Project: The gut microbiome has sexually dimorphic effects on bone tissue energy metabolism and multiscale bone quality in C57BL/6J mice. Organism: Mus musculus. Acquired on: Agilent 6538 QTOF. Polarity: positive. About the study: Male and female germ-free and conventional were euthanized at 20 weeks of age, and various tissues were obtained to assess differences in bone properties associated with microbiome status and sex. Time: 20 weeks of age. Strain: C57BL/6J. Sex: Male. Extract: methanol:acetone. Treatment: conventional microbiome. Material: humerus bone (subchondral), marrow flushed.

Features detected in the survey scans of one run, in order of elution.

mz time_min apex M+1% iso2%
220.932 14.85 1.3e3 - -
176.926 14.85 9.1e2 - -
240.953 14.87 1.0e3 - -
243.936 14.87 9.7e2 - -
305.154 14.89 1.4e3 - -
111.943 14.89 1.3e3 - -
102.127 14.92 1.1e3 - -
112.046 14.96 1.4e3 - -
161.977 14.96 1.0e3 - -
116.992 14.96 1.0e3 - -
217.103 14.99 3.5e3 - -
137.106 14.99 2.7e3 - -
285.271 14.99 1.9e3 - -
130.155 14.99 1.2e3 - -
114.062 14.99 9.0e2 - -
137.102 15.01 1.9e3 - -
148.110 15.03 1.3e3 - -
245.095 15.03 1.3e3 - -
116.928 15.05 1.4e3 - -
102.053 15.05 1.1e3 - -
250.174 15.05 1.1e3 - -
140.915 15.05 1.0e3 - -
111.940 15.10 1.6e3 - -
162.123 15.10 1.4e3 - -
239.234 15.10 9.2e2 - -
353.256 15.12 1.6e3 - -
305.239 15.12 9.2e2 - -
288.918 15.19 1.8e3 - -
198.909 15.19 1.6e3 - -
166.128 15.19 1.3e3 - -
218.915 15.19 1.2e3 - -
130.978 15.19 1.2e3 - -
295.188 15.19 1.1e3 - -
105.068 15.19 7.5e2 - -
126.961 15.21 1.9e3 - -
114.951 15.21 1.8e3 - -
102.951 15.21 1.7e3 - -
124.148 15.21 1.2e3 - -
132.063 15.23 1.5e3 - -
168.951 15.23 1.3e3 - -
138.101 15.26 5.6e3 - -
226.901 15.28 1.3e3 - -
240.953 15.28 1.2e3 - -
297.164 15.28 1.2e3 - -
142.945 15.28 1.1e3 - -
212.140 15.30 1.4e3 - -
132.099 15.33 1.9e3 - -
138.994 15.33 1.9e3 - -
160.176 15.33 1.4e3 - -
111.943 15.35 1.7e3 - -
132.075 15.35 1.5e3 - -
164.992 15.35 1.0e3 - -
143.995 15.37 1.3e3 - -
148.110 15.37 1.3e3 - -
102.088 15.37 1.1e3 - -
179.904 15.37 7.8e2 - -
123.962 15.42 3.1e3 - -
117.931 15.42 1.1e3 - -
126.997 15.42 1.1e3 - -
285.271 15.44 2.1e3 - -
123.007 15.44 9.8e2 - -
137.106 15.46 2.2e3 - -
105.940 15.46 1.4e3 - -
106.062 15.48 1.6e3 - -
215.083 15.48 1.3e3 - -
132.899 15.48 8.0e2 - -
285.276 15.51 1.7e3 - -
102.127 15.53 1.1e3 - -
201.883 15.53 7.5e2 - -
305.154 15.55 1.9e3 - -
162.123 15.55 1.0e3 - -
114.951 15.58 2.3e3 - -
158.972 15.58 1.9e3 - -
133.924 15.58 1.7e3 - -
126.957 15.58 1.3e3 - -
124.152 15.58 1.1e3 - -
152.055 15.60 7.7e2 - -
226.906 15.62 1.4e3 - -
114.062 15.62 9.6e2 - -
121.086 15.62 8.3e2 - -
134.093 15.64 1.3e3 - -
217.103 15.67 3.3e3 - -
245.095 15.67 9.4e2 - -
130.978 15.67 9.0e2 - -
319.219 15.67 7.4e2 - -
138.097 15.69 6.3e3 - -
105.940 15.71 1.7e3 - -
134.940 15.71 1.2e3 - -
110.067 15.73 1.9e3 - -
102.127 15.73 1.2e3 - -
158.976 15.76 1.2e3 - -
120.968 15.78 2.4e3 - -
134.988 15.78 1.1e3 - -
245.106 15.78 1.1e3 - -
226.901 15.80 1.9e3 - -
148.110 15.80 1.6e3 - -
1559.909 15.80 1.2e3 - -
195.909 15.80 1.2e3 - -
285.271 15.83 2.2e3 - -
231.905 15.83 1.9e3 - -
168.951 15.83 1.4e3 - -
282.902 15.83 1.1e3 - -
217.097 15.85 3.7e3 - -
102.088 15.85 1.2e3 - -
291.187 15.87 8.6e2 - -
132.099 15.89 1.5e3 - -
130.155 15.89 1.4e3 - -
240.953 15.89 1.3e3 - -
301.140 15.89 1.2e3 - -
193.991 15.89 1.1e3 - -
285.276 15.92 1.6e3 - -
110.941 15.92 1.4e3 - -
215.119 15.92 7.9e2 - -
114.955 15.94 1.7e3 - -
164.992 15.94 1.1e3 - -
265.881 15.94 1.0e3 - -
238.863 15.94 7.3e2 - -
300.910 15.96 1.0e3 - -
114.951 15.98 1.6e3 - -
138.097 16.01 5.7e3 - -
231.249 16.01 1.5e3 - -
110.974 16.01 1.0e3 - -
141.957 16.03 2.0e3 - -
381.291 16.03 1.4e3 - -
142.945 16.03 1.3e3 - -
116.992 16.03 1.1e3 - -
148.093 16.03 1.1e3 - -
114.088 16.03 8.2e2 - -
118.907 16.05 1.4e3 - -
126.062 16.05 1.2e3 - -
134.093 16.05 1.2e3 - -
162.123 16.05 1.0e3 - -
276.886 16.05 9.2e2 - -
100.939 16.07 2.1e3 - -
162.916 16.07 1.4e3 - -
243.936 16.07 1.2e3 - -
126.997 16.07 1.1e3 - -
152.115 16.12 1.3e3 - -
245.095 16.17 1.2e3 - -
112.046 16.17 1.2e3 - -
134.940 16.19 1.5e3 - -
212.140 16.19 1.5e3 - -
102.053 16.19 1.5e3 - -
109.073 16.19 9.6e2 - -
137.106 16.23 2.0e3 - -
301.134 16.23 1.9e3 - -
158.959 16.23 1.6e3 - -
138.101 16.26 5.6e3 - -
120.964 16.26 2.6e3 - -
143.995 16.26 2.1e3 - -
123.007 16.26 8.8e2 - -
136.045 16.28 1.1e3 - -
319.219 16.28 9.6e2 - -
150.123 16.30 1.4e3 - -
193.991 16.30 1.1e3 - -
195.909 16.30 1.1e3 - -
164.925 16.32 1.2e3 - -
137.102 16.35 2.1e3 - -
288.918 16.35 1.5e3 - -
215.119 16.35 1.2e3 - -
133.004 16.35 9.9e2 - -
218.915 16.37 1.6e3 - -
166.128 16.37 9.9e2 - -
217.103 16.39 3.4e3 - -
110.941 16.42 2.0e3 - -
105.940 16.46 1.5e3 - -
295.188 16.46 9.4e2 - -
111.011 16.46 9.2e2 - -
142.974 16.48 3.1e3 - -
132.099 16.48 1.0e3 - -
138.097 16.51 4.9e3 - -
108.957 16.51 3.4e3 - -
150.123 16.51 2.2e3 - -
204.884 16.51 1.0e3 - -
114.951 16.53 2.1e3 - -
116.992 16.53 1.5e3 - -
262.918 16.53 1.2e3 - -
212.140 16.55 1.1e3 - -
160.176 16.57 1.4e3 - -
215.083 16.60 8.7e2 - -
290.938 16.60 8.7e2 - -
220.932 16.62 1.9e3 - -
270.912 16.62 1.4e3 - -
152.115 16.64 1.4e3 - -
300.910 16.64 1.3e3 - -
214.136 16.67 1.5e3 - -
126.997 16.67 1.2e3 - -
120.964 16.69 3.3e3 - -
116.973 16.69 2.1e3 - -
132.063 16.71 1.3e3 - -
114.955 16.76 1.9e3 - -
111.940 16.78 1.8e3 - -
142.945 16.78 1.0e3 - -
200.950 16.78 1.0e3 - -
142.974 16.80 3.1e3 - -
285.276 16.80 2.1e3 - -
158.972 16.80 2.0e3 - -
130.155 16.80 1.2e3 - -
193.972 16.80 9.8e2 - -
258.247 16.82 1.3e3 - -
